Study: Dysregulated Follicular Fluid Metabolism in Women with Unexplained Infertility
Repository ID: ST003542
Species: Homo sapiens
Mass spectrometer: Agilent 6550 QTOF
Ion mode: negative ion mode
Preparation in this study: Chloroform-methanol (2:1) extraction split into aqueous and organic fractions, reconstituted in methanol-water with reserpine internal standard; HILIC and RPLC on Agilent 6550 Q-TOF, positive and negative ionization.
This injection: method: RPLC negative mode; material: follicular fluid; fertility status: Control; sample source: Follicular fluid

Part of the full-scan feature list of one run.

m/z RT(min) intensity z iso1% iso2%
398.989 4.56 5.8e2 - - -
222.978 4.56 5.3e2 - - -
229.140 4.56 4.6e2 - - -
387.158 4.56 4.3e2 - - -
246.922 4.56 4.3e2 - - -
268.988 4.60 1.3e3 - - -
298.987 4.60 1.3e3 - - -
300.988 4.60 1.2e3 - - -
412.987 4.60 1.2e3 - - -
350.982 4.60 1.1e3 - - -
220.012 4.60 8.4e2 - - -
272.985 4.60 6.7e2 - - -
171.014 4.60 5.2e2 - - -
299.819 4.60 5.2e2 - - -
263.030 4.60 4.9e2 - - -
298.042 4.60 3.4e2 - - -
496.980 4.60 3.0e2 - - -
375.015 4.61 2.7e3 - - -
304.982 4.61 1.5e3 - - -
472.993 4.61 4.3e2 - - -
279.076 4.61 4.0e2 - - -
432.003 4.63 4.4e3 - - -
228.983 4.63 1.3e3 - - -
296.994 4.63 1.1e3 - - -
346.985 4.63 1.1e3 - - -
258.993 4.63 1.0e3 - - -
170.983 4.63 9.7e2 - - -
284.990 4.63 8.9e2 - - -
309.164 4.63 8.8e2 - - -
240.986 4.63 8.5e2 - - -
252.991 4.63 8.4e2 - - -
242.074 4.63 8.1e2 - - -
121.026 4.63 7.2e2 - - -
450.995 4.63 5.8e2 - - -
623.187 4.63 4.7e2 - - -
370.118 4.63 4.3e2 - - -
365.101 4.63 3.9e2 - - -
224.839 4.63 3.4e2 - - -
520.097 4.63 3.3e2 - - -
305.938 4.65 3.4e3 - - -
203.794 4.65 1.5e3 - - -
203.076 4.65 1.3e3 - - -
218.979 4.65 8.3e2 - - -
371.051 4.65 8.3e2 - - -
384.987 4.65 7.9e2 - - -
128.992 4.65 7.3e2 - - -
424.985 4.65 7.1e2 - - -
220.924 4.65 5.6e2 - - -
152.874 4.65 5.1e2 - - -
165.832 4.65 5.0e2 - - -
126.900 4.65 4.0e2 - - -
549.185 4.65 2.9e2 - - -
187.128 4.66 3.0e3 1 12 -
228.155 4.66 9.0e2 - - -
159.840 4.66 8.1e2 - - -
364.986 4.66 8.1e2 - - -
408.983 4.66 7.4e2 - - -
269.133 4.66 7.3e2 - - -
426.973 4.66 7.2e2 - - -
407.200 4.66 6.4e2 - - -
434.995 4.66 6.1e2 - - -
428.974 4.66 6.0e2 - - -
129.889 4.66 5.8e2 - - -
207.035 4.66 5.1e2 - - -
170.864 4.66 4.9e2 - - -
126.998 4.66 4.6e2 - - -
188.052 4.66 3.6e2 - - -
412.993 4.70 1.6e3 - - -
397.168 4.70 1.5e3 - - -
330.982 4.70 1.1e3 - - -
387.019 4.70 8.7e2 - - -
399.172 4.70 7.0e2 - - -
208.982 4.70 6.7e2 - - -
258.988 4.70 6.5e2 - - -
317.032 4.70 5.4e2 - - -
296.946 4.70 4.1e2 - - -
469.000 4.70 3.8e2 - - -
410.996 4.74 3.0e3 - - -
356.984 4.74 1.1e3 - - -
286.981 4.74 1.1e3 - - -
270.974 4.74 9.0e2 - - -
246.994 4.74 8.9e2 - - -
136.859 4.74 6.4e2 - - -
202.824 4.74 4.9e2 - - -
262.004 4.74 4.2e2 - - -
292.979 4.79 1.2e3 - - -
338.992 4.79 1.1e3 - - -
358.989 4.79 1.1e3 - - -
336.986 4.79 1.0e3 - - -
360.991 4.79 8.5e2 - - -
264.774 4.79 6.9e2 - - -
477.095 4.79 6.7e2 - - -
110.905 4.79 6.5e2 - - -
230.999 4.79 6.0e2 - - -
227.124 4.79 5.9e2 - - -
301.947 4.79 4.5e2 - - -
200.955 4.79 4.1e2 - - -
375.019 4.80 2.7e3 - - -
180.984 4.80 1.3e3 - - -
236.986 4.80 9.2e2 - - -
388.981 4.80 9.2e2 - - -
162.995 4.80 8.3e2 - - -
231.874 4.80 8.2e2 - - -
272.990 4.80 6.8e2 - - -
135.891 4.80 6.6e2 - - -
294.168 4.80 4.4e2 - - -
314.979 4.82 9.6e2 - - -
346.170 4.82 7.6e2 - - -
364.992 4.82 6.8e2 - - -
468.960 4.82 6.0e2 - - -
465.002 4.82 5.8e2 - - -
116.031 4.82 5.2e2 - - -
433.195 4.82 4.6e2 - - -
196.805 4.84 3.0e3 - - -
218.985 4.84 7.8e2 - - -
378.985 4.84 6.7e2 - - -
168.942 4.84 5.9e2 - - -
356.042 4.84 5.3e2 - - -
200.918 4.84 5.3e2 - - -
266.843 4.84 3.4e2 - - -
159.853 4.85 1.2e3 - - -
306.990 4.85 1.1e3 - - -
376.026 4.85 8.6e2 - - -
401.191 4.85 7.6e2 - - -
261.807 4.85 6.8e2 - - -
330.916 4.85 6.7e2 - - -
442.991 4.85 6.7e2 - - -
165.836 4.85 5.3e2 - - -
190.986 4.85 5.2e2 - - -
471.001 4.85 3.8e2 - - -
125.869 4.87 1.1e3 - - -
266.796 4.87 8.9e2 - - -
186.994 4.87 8.8e2 - - -
228.878 4.87 7.5e2 - - -
137.019 4.87 5.2e2 - - -
131.886 4.87 4.9e2 - - -
320.078 4.91 1.6e3 - - -
260.996 4.91 9.9e2 - - -
220.140 4.91 7.7e2 - - -
183.133 4.91 7.1e2 - - -
439.000 4.91 6.6e2 - - -
253.003 4.91 5.8e2 - - -
112.902 4.91 4.8e2 - - -
488.994 4.91 4.2e2 - - -
425.174 4.91 4.0e2 - - -
222.844 4.96 2.0e3 - - -
163.836 4.96 1.7e3 - - -
412.988 4.96 1.4e3 - - -
118.026 4.96 1.0e3 - - -
231.870 4.96 8.4e2 - - -
227.121 4.96 7.7e2 - - -
150.856 4.96 6.3e2 - - -
132.916 4.96 5.6e2 - - -
198.948 4.99 1.3e3 - - -
178.988 4.99 8.9e2 - - -
207.000 4.99 7.6e2 - - -
448.002 4.99 6.4e2 - - -
411.999 4.99 5.9e2 - - -
255.073 4.99 5.5e2 - - -
300.823 4.99 4.9e2 - - -
153.863 5.01 4.3e3 - - -
296.990 5.01 1.4e3 - - -
527.922 5.01 1.2e3 1 38 -
196.980 5.01 8.1e2 - - -
322.100 5.01 7.7e2 - - -
170.941 5.01 6.6e2 - - -
182.954 5.01 5.5e2 - - -
161.872 5.01 3.8e2 - - -
155.860 5.02 2.7e3 - - -
355.042 5.02 1.8e3 - - -
122.890 5.02 1.7e3 - - -
278.978 5.02 1.0e3 - - -
181.834 5.02 7.9e2 - - -
211.127 5.02 7.0e2 - - -
154.944 5.02 6.7e2 - - -
322.095 5.02 6.3e2 - - -
489.950 5.02 5.4e2 - - -
114.930 5.02 4.1e2 - - -
239.123 5.06 9.1e2 - - -
240.983 5.06 8.0e2 - - -
286.122 5.06 7.9e2 - - -
270.794 5.06 6.8e2 - - -
525.925 5.12 1.4e3 1 41 -
195.134 5.12 1.1e3 - - -
394.988 5.12 1.0e3 - - -
368.985 5.12 1.0e3 - - -
367.067 5.12 8.6e2 - - -
301.820 5.12 8.2e2 - - -
463.997 5.12 8.1e2 - - -
229.139 5.12 7.8e2 - - -
212.990 5.12 7.5e2 - - -
241.137 5.12 7.4e2 - - -
289.114 5.12 6.8e2 - - -
174.996 5.12 4.2e2 - - -
819.097 5.17 1.7e3 - - -
348.984 5.17 1.2e3 - - -
509.939 5.17 1.1e3 - - -
262.850 5.17 1.1e3 - - -
517.978 5.17 1.0e3 - - -
256.816 5.17 9.8e2 - - -
